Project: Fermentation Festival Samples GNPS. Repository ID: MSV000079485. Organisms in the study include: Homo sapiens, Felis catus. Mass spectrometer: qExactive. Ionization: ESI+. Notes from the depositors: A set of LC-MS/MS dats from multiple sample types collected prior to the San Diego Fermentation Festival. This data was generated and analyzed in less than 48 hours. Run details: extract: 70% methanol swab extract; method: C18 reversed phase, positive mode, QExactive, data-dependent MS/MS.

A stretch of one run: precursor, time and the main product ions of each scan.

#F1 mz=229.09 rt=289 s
> 40 %: 105.0338, 151.0388
≤ 10 %: 109.1014

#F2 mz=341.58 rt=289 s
> 40 %: 105.0338, 149.0596
10–40 %: 238.9997, 265.0153, 283.0258
≤ 10 %: 150.9839, 212.9843, 220.9893

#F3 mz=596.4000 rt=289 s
> 40 %: 211.9762, 229.9871, 252.0075
10–40 %: 105.0338, 149.0595, 282.0181
≤ 10 %: 107.0493, 165.9710, 285.7399, 410.2195

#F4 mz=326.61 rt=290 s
> 40 %: 105.0338, 149.0596
10–40 %: 150.0630
≤ 10 %: 106.0371, 207.0500, 303.0708, 311.0753

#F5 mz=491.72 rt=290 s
> 40 %: 105.0337, 149.0595, 334.0954, 475.1055
10–40 %: 150.0628, 197.0118, 267.0535, 371.0795, 476.1088
≤ 10 %: 106.0370

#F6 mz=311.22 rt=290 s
> 40 %: 109.1013, 137.0960, 151.1116, 155.1065, 275.2000, 293.2107
10–40 %: 119.0857, 123.0805, 133.1011, 159.1164

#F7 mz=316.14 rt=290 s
> 40 %: 149.0596, 150.0629
10–40 %: 105.0337, 106.0370

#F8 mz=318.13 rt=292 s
> 40 %: 149.0596, 150.0629, 151.0650, 152.0674
10–40 %: 105.0337, 106.0371
≤ 10 %: 107.0391

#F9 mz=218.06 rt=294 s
> 40 %: 105.0338, 197.0119
10–40 %: 179.0012, 215.0224
≤ 10 %: 106.0370

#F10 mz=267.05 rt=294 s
> 40 %: 197.0119
10–40 %: 105.0337, 179.0011, 215.0223, 225.1845, 267.0534
≤ 10 %: 214.9864, 221.1895, 226.9841, 249.1852

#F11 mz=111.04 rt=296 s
> 40 %: 102.9567

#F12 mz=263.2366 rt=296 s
> 40 %: 109.1014, 245.2260, 263.2365
10–40 %: 119.0856, 121.1012, 123.1169, 133.1012, 135.1167, 147.1167, 161.1322

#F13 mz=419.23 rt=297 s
> 40 %: 141.0181, 159.0286, 169.0130, 187.0235
10–40 %: 123.0077, 215.0184
≤ 10 %: 225.0754, 243.0854

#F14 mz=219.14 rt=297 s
> 40 %: 178.1111, 187.1165, 196.1219
10–40 %: 124.0462, 169.1060, 173.1191, 182.1245, 205.1270
≤ 10 %: 133.0517, 213.0792

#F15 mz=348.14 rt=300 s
> 40 %: 149.0596, 165.0545
10–40 %: 105.0337, 121.0285

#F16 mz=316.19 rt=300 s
> 40 %: 149.0596, 150.0629
10–40 %: 105.0338, 106.0371, 135.0440
≤ 10 %: 112.0759, 194.1538, 213.0906, 316.1902

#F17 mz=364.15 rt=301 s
> 40 %: 172.9425, 190.9531, 341.1299
10–40 %: 136.9209, 154.9319, 197.1902, 323.1192, 359.1398
≤ 10 %: 109.1015, 149.0231

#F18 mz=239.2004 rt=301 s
> 40 %: 109.1014, 123.1168, 203.1792, 221.1895
10–40 %: 105.0338, 119.0858, 121.1012, 133.1012, 137.1323, 147.1166

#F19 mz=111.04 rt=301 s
> 40 %: 111.0806
10–40 %: 111.0444, 111.0919

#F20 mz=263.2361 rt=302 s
> 40 %: 109.1014, 133.1011, 245.2261, 263.2366
10–40 %: 107.0857, 119.0855, 121.1013, 135.1168, 147.1166, 149.1324

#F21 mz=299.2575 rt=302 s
> 40 %: 109.1014, 123.1169, 133.1011, 137.1324, 141.1272, 155.1428, 245.2258
10–40 %: 111.1171, 121.1013, 161.1322

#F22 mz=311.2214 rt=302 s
> 40 %: 293.2107
10–40 %: 109.1015, 121.1014, 142.9384, 149.0960, 151.1115, 163.1116, 167.1066, 247.2053, 275.2004

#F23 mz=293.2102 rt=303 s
> 40 %: 293.2105
10–40 %: 149.0596, 149.0959, 163.1115, 179.1428, 247.2052, 275.2001
≤ 10 %: 151.1116, 165.1272, 223.1325

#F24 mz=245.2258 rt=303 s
> 40 %: 133.1011, 245.2260
10–40 %: 105.0701, 119.0857, 121.1013, 147.1167, 161.1322, 163.1480, 175.1481, 189.1633

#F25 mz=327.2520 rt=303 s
> 40 %: 107.0857, 109.1014, 123.1167, 133.1011, 193.1221, 245.2261, 291.2313, 327.2505
10–40 %: 121.1011, 263.2365

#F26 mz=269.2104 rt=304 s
> 40 %: 107.0858, 109.1014, 121.1012, 133.1012, 149.1323, 159.1166, 169.1586, 209.1898, 251.2001, 269.2105

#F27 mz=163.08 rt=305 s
> 40 %: 105.0337, 119.0492, 139.9820
10–40 %: 116.9663

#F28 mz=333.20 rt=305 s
> 40 %: 149.0596, 150.0630
10–40 %: 105.0337, 333.2031
≤ 10 %: 106.0371

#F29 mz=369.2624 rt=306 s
> 40 %: 135.1168, 179.1428
10–40 %: 107.0858, 121.1012, 133.1012, 149.1323, 151.1117, 161.1323, 277.2157, 369.2617

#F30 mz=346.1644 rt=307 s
> 40 %: 149.0596, 163.0752
10–40 %: 119.0493
≤ 10 %: 105.0338

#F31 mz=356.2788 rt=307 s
> 40 %: 142.1589, 296.2578
10–40 %: 109.1014, 121.1012, 184.1694, 261.2209, 278.2474, 279.2318, 338.2690, 356.2792

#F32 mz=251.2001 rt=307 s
> 40 %: 109.1014, 141.0909
10–40 %: 107.0859, 121.1013, 123.1169, 135.1167, 137.0959, 149.1323, 195.1145, 251.2003

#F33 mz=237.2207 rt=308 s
> 40 %: 109.1014, 121.1013, 135.1167, 149.1324, 219.2104, 237.2209
10–40 %: 107.0858, 109.0651, 123.1169, 163.1478

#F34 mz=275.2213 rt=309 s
> 40 %: 109.1014, 183.1741, 257.2107
10–40 %: 123.1168, 165.1636, 201.1846
≤ 10 %: 103.0756

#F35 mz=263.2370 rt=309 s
> 40 %: 109.1014, 121.1014, 123.1169, 133.1013, 161.1322, 245.2262, 263.2363
10–40 %: 119.0856, 135.1165, 147.1169

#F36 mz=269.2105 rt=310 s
> 40 %: 155.1065
10–40 %: 121.1012, 125.0961, 141.1272, 223.2052
≤ 10 %: 107.0857, 109.1014, 113.0963, 135.1167, 149.1323

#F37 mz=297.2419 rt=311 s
> 40 %: 107.0858, 109.1014, 121.1012, 123.1169, 135.1167, 137.1324, 149.1324, 155.1428, 261.2209, 279.2317

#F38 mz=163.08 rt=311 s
> 40 %: 105.0338
10–40 %: 119.0493, 139.9820

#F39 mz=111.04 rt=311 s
> 40 %: 102.5777

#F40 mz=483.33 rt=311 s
> 40 %: 123.0805, 401.3044, 429.2993, 447.3095
10–40 %: 125.0962, 189.1121, 383.2944, 411.2890, 419.3152, 465.3211

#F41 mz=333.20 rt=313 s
> 40 %: 333.2031
10–40 %: 149.0596, 150.0630
≤ 10 %: 105.0339, 106.0370, 107.0859, 109.1014, 121.1011

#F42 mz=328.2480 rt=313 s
> 40 %: 125.0962, 275.2004, 293.2108
10–40 %: 107.0858, 109.1014, 133.1011, 137.0962, 151.1116, 177.1273, 247.2049

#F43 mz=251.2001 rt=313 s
> 40 %: 107.0857, 109.1014, 121.1012, 125.0963, 135.1168, 205.1950
10–40 %: 123.1171, 149.1323, 233.1898, 251.2008

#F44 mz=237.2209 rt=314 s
> 40 %: 109.1014, 121.1013, 123.1169, 135.1167, 149.1325, 219.2104, 237.2210
10–40 %: 107.0858, 137.1325, 163.1480

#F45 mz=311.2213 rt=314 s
> 40 %: 125.0962, 247.2052, 275.2002, 293.2108
10–40 %: 107.0858, 109.1014, 121.1013, 149.0961, 151.1116, 163.1115

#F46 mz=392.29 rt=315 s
> 40 %: 149.0232, 150.0266
10–40 %: 105.0338, 163.0751
≤ 10 %: 167.0337, 195.0649

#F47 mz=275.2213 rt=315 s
> 40 %: 109.1014, 183.1741, 257.2108
10–40 %: 103.0756, 105.0702, 123.0805, 123.1169, 201.1846
≤ 10 %: 149.0956, 165.1634

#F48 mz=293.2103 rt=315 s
> 40 %: 125.0961, 149.0959, 163.1115, 179.1428, 247.2051, 275.2002, 293.2103
10–40 %: 107.0857, 119.0857, 151.1115

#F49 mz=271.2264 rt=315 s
> 40 %: 109.1014, 135.1168, 217.1948
10–40 %: 111.1170, 121.1014, 123.1169, 133.1012, 147.1167, 161.1323, 207.2105

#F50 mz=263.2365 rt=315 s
> 40 %: 109.1014, 121.1012, 123.1169, 133.1012, 161.1324, 245.2261, 263.2363
10–40 %: 107.0859, 119.0858, 147.1167

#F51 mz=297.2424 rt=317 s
> 40 %: 107.0858, 109.1014, 121.1012, 135.1167, 149.0959, 155.1429, 261.2212, 279.2310
10–40 %: 137.1323, 243.2107

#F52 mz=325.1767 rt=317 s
> 40 %: 156.9895
10–40 %: 138.9789, 213.0519
≤ 10 %: 110.9843

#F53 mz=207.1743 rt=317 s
> 40 %: 189.1635, 207.1741
10–40 %: 105.0701, 109.1013, 119.0856, 121.1013, 123.1168, 133.1011, 147.1166, 149.1324

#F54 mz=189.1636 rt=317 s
> 40 %: 105.0701, 119.0856, 147.1167, 189.1635
10–40 %: 133.1011
≤ 10 %: 107.0859, 109.1014, 121.1014, 146.1088, 161.1323

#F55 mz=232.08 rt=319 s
> 40 %: 105.0338, 197.0119
10–40 %: 179.0012, 215.0224

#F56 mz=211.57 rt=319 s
> 40 %: 105.0338, 197.0119
10–40 %: 179.0013

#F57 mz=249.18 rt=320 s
> 40 %: 193.1222
10–40 %: 137.0960, 161.0962
≤ 10 %: 109.1014, 119.0856, 133.1013, 137.0598, 231.2096

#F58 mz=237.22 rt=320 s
> 40 %: 109.1015, 121.1013, 123.1169, 135.1168, 149.1325, 219.2104, 237.2223
10–40 %: 107.0859, 137.1325, 163.1479

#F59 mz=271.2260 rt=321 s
> 40 %: 109.1014, 111.1170, 121.1013, 123.1169, 133.1012, 135.1168, 137.1324, 207.2104, 217.1948
10–40 %: 161.1322

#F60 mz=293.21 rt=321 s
> 40 %: 293.2088
10–40 %: 107.0859, 125.0598, 149.0959, 151.1117, 247.2052, 275.2005
≤ 10 %: 123.0807, 135.0803, 153.0544

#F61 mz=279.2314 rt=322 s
> 40 %: 109.1014, 123.1169, 137.1324
10–40 %: 107.0858, 121.1012, 135.1168, 149.1324, 159.1166, 173.1323, 279.2313

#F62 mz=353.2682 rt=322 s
> 40 %: 109.1014, 121.1014, 123.1168, 135.1168, 169.1221, 169.1586, 183.1379, 251.2367
10–40 %: 107.0857, 261.2211

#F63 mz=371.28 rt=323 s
> 40 %: 109.1015, 169.1222, 279.2316, 371.2766
10–40 %: 121.1013, 123.1171, 127.1118, 135.1168, 153.1274, 261.2208

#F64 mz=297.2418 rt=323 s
> 40 %: 107.0859, 109.1014, 121.1012, 123.1169, 125.0960, 135.1169, 149.1324, 183.1380, 261.2218, 279.2315

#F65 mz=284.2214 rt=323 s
> 40 %: 107.0858, 207.1742
10–40 %: 189.1636
≤ 10 %: 105.0702, 133.1012, 235.1686

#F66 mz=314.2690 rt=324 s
> 40 %: 107.0857, 109.1015, 121.1013, 135.0804, 149.0960, 167.1064, 219.2103, 243.2104, 261.2206, 279.2314

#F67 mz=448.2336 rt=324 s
> 40 %: 149.0597, 163.0753
10–40 %: 105.0338

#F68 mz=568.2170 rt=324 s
> 40 %: 149.0596
10–40 %: 105.0338, 193.0858

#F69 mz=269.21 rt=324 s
> 40 %: 107.0858, 121.1013, 135.1168, 205.1949
10–40 %: 109.1014, 123.1170, 147.1167, 149.1324, 215.1789, 233.1896

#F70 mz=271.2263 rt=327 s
> 40 %: 109.1014, 127.1118
10–40 %: 111.1170, 113.0963, 121.1015, 123.1168, 133.1011, 135.1169, 147.1166, 217.1948

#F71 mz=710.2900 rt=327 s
> 40 %: 365.1354, 366.1389, 367.1414, 368.1440
10–40 %: 105.0338, 163.0751
≤ 10 %: 106.0372, 164.0786, 349.1448

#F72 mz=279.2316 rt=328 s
> 40 %: 109.1014, 123.1169, 137.1324
10–40 %: 107.0858, 121.1013, 131.0855, 135.1167, 149.1325, 173.1323, 279.2311

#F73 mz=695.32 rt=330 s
> 40 %: 163.0752, 335.1663
10–40 %: 105.0338, 253.0155, 311.0570, 333.1501, 353.1770
≤ 10 %: 235.0046, 293.0465, 397.0731

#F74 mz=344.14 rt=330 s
> 40 %: 105.0338, 106.0371, 163.0752, 164.0786

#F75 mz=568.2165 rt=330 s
> 40 %: 149.0596
10–40 %: 105.0338, 193.0858
≤ 10 %: 163.0752

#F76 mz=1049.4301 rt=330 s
> 40 %: 585.2549, 603.2637, 707.2901
10–40 %: 163.0749, 401.1681, 419.1779, 725.2963
≤ 10 %: 105.0337, 437.1866, 523.2033

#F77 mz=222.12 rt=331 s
> 40 %: 105.0338, 106.0371, 164.0786
10–40 %: 163.0752

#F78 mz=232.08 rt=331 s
> 40 %: 105.0338, 197.0119
10–40 %: 179.0012, 215.0223
≤ 10 %: 106.0371, 163.0751

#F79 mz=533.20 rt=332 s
> 40 %: 105.0338, 163.0751, 381.1005, 503.1367
10–40 %: 399.1113, 521.1471
≤ 10 %: 197.0119, 301.0374, 301.1077, 504.1404

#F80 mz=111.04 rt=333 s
> 40 %: 102.9568, 105.0450

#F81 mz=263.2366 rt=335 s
> 40 %: 109.1014, 245.2260, 263.2365
10–40 %: 121.1011, 123.1168, 133.1011, 135.1167, 147.1166, 149.1323, 161.1323

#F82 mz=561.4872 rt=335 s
> 40 %: 543.4762, 561.4866
10–40 %: 109.1014, 123.1168, 133.0859, 293.2470, 307.2626, 321.2783, 405.3726, 419.3877

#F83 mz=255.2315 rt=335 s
> 40 %: 107.0857, 109.1015, 121.1012, 135.1168, 149.1324, 163.1481, 219.2108
10–40 %: 123.1169, 125.0962, 153.1272

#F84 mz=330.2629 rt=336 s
> 40 %: 111.0806, 123.0805, 157.0858, 175.0964, 277.2156
10–40 %: 135.1168, 139.0751, 147.1167, 161.1323, 231.2103

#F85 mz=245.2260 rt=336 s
> 40 %: 245.2260
10–40 %: 105.0702, 119.0857, 121.1012, 133.1011, 147.1166, 161.1323, 163.1479, 175.1479, 189.1636

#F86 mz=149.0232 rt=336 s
> 40 %: 149.0232
10–40 %: 105.0338, 121.0285
≤ 10 %: 111.0441

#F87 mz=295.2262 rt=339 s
> 40 %: 107.0858, 109.0650, 133.1012, 137.0594, 151.1117, 161.1324, 277.2157
10–40 %: 105.0702, 147.1170, 167.1430

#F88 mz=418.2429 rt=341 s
> 40 %: 159.0286, 169.0129, 187.0235
10–40 %: 141.0181, 215.0183
≤ 10 %: 123.0076, 197.0809, 225.0754, 243.0858, 271.0807

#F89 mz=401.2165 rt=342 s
> 40 %: 141.0181, 159.0286, 169.0129, 187.0235
10–40 %: 123.0077, 215.0184
≤ 10 %: 113.0237, 197.0075, 197.0805, 225.0752

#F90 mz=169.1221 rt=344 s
> 40 %: 169.1221
10–40 %: 105.0701, 107.0857, 109.1014, 113.0599, 123.1168, 133.1011, 151.1116
≤ 10 %: 109.0650, 127.0753

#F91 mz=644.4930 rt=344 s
> 40 %: 133.0859
10–40 %: 117.0911, 177.1120
≤ 10 %: 111.1171, 113.1326, 131.0702, 169.1952

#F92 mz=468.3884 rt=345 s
> 40 %: 133.0859
10–40 %: 177.1119, 283.1744
≤ 10 %: 111.1170, 113.1327, 117.0911, 169.1950, 195.1225, 239.1489

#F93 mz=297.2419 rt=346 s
> 40 %: 183.1378
10–40 %: 109.1014, 169.1585, 251.2365
≤ 10 %: 121.1012, 123.1168, 135.1167, 141.1271, 169.1221, 279.2315

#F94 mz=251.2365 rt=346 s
> 40 %: 109.1014, 169.1585, 251.2364
10–40 %: 121.1012, 135.1166, 141.1272
≤ 10 %: 107.0857, 123.1168, 151.1479, 233.2263

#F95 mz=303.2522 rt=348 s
> 40 %: 109.1014, 123.1168, 285.2420
10–40 %: 111.1171, 137.1324, 211.2052, 229.2158, 241.2156
≤ 10 %: 103.0757, 193.1952

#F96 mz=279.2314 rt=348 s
> 40 %: 107.0858, 109.1014, 121.1013, 135.1168, 153.1272
10–40 %: 123.1170, 149.1324, 183.1377, 261.2211, 279.2309

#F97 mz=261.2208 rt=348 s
> 40 %: 243.2104, 261.2209
10–40 %: 107.0858, 121.1013, 131.0855, 135.1167, 145.1009, 149.0962, 149.1322, 173.1324

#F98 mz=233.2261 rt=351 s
> 40 %: 121.1013, 135.1168, 233.2260
10–40 %: 107.0858, 109.1014, 137.1324, 149.1323, 151.1479
≤ 10 %: 123.1168, 163.1482

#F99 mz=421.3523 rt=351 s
> 40 %: 133.0859
10–40 %: 177.1122, 239.1487
≤ 10 %: 111.1169, 151.0963, 163.0516, 195.1229

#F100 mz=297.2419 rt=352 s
> 40 %: 107.0858, 121.1013, 135.1167, 167.1428, 233.2259
10–40 %: 109.1014, 137.1323, 149.1323, 243.2102, 261.2209

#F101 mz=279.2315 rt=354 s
> 40 %: 107.0858, 109.1014, 121.1013, 135.1167
10–40 %: 123.1168, 149.0230, 149.1324, 167.1436, 233.2263, 243.2098

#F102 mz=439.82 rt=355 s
> 40 %: 133.0859
10–40 %: 134.0892, 177.1120, 239.1488
≤ 10 %: 102.0677, 124.0807, 151.0965, 178.1150, 195.1223, 240.1518

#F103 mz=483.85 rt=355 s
> 40 %: 133.0858
10–40 %: 134.0892, 177.1119
≤ 10 %: 102.0678, 111.1172, 117.0911, 178.1154, 195.1223, 283.1745, 284.1786

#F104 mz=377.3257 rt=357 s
> 40 %: 133.0858
10–40 %: 107.0704, 151.0964, 177.1119, 195.1224
≤ 10 %: 111.1171

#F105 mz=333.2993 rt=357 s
> 40 %: 133.0859, 151.0964
10–40 %: 107.0706

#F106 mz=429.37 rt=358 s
> 40 %: 109.1014, 393.3512, 411.3619
10–40 %: 107.0858, 135.1168, 145.1010, 147.1165, 157.1009, 159.1166, 253.1947

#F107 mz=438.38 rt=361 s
> 40 %: 133.0858
10–40 %: 177.1118, 239.1485
≤ 10 %: 111.1169, 151.0962, 195.1223

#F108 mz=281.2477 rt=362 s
> 40 %: 107.0858, 109.1014, 119.0857, 123.1169, 133.1011, 141.1273, 147.1167
10–40 %: 105.0701, 121.1012, 245.2258

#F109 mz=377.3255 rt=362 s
> 40 %: 133.0859
10–40 %: 107.0708, 151.0965, 177.1118, 195.1224
≤ 10 %: 111.1169

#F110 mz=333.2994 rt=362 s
> 40 %: 133.0858, 151.0963
10–40 %: 107.0705
≤ 10 %: 113.1329, 309.3012

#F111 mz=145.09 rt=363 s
> 40 %: 121.9662
10–40 %: 103.9558, 122.0193
≤ 10 %: 100.8594

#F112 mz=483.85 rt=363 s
> 40 %: 133.0859
10–40 %: 134.0892, 177.1120
≤ 10 %: 102.0678, 117.0913, 178.1156, 195.1220, 239.1491, 283.1754, 284.1777

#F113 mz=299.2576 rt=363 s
> 40 %: 109.1014, 111.1170, 123.1167, 133.1012, 141.1272, 147.1164, 155.1430, 245.2260
10–40 %: 107.0858, 137.1323

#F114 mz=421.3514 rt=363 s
> 40 %: 133.0859
10–40 %: 177.1120, 239.1485
≤ 10 %: 151.0964, 195.1223

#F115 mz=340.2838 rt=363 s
> 40 %: 298.2735, 340.2838
10–40 %: 142.1589, 245.2260, 263.2365, 280.2630, 322.2734
≤ 10 %: 109.1014, 133.1011, 147.1167

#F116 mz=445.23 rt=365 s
> 40 %: 259.0337, 315.0961, 389.1691, 445.2321
10–40 %: 179.0676, 333.1065, 343.1638, 371.1588
≤ 10 %: 177.0284, 287.1012

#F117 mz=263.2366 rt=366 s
> 40 %: 109.1014, 245.2260, 263.2365
10–40 %: 121.1013, 123.1169, 133.1011, 135.1167, 147.1165, 149.1323, 161.1322

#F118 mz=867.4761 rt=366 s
> 40 %: 445.2318
10–40 %: 315.0961, 389.1692
≤ 10 %: 179.0675, 259.0337, 333.1065, 343.1639, 371.1586
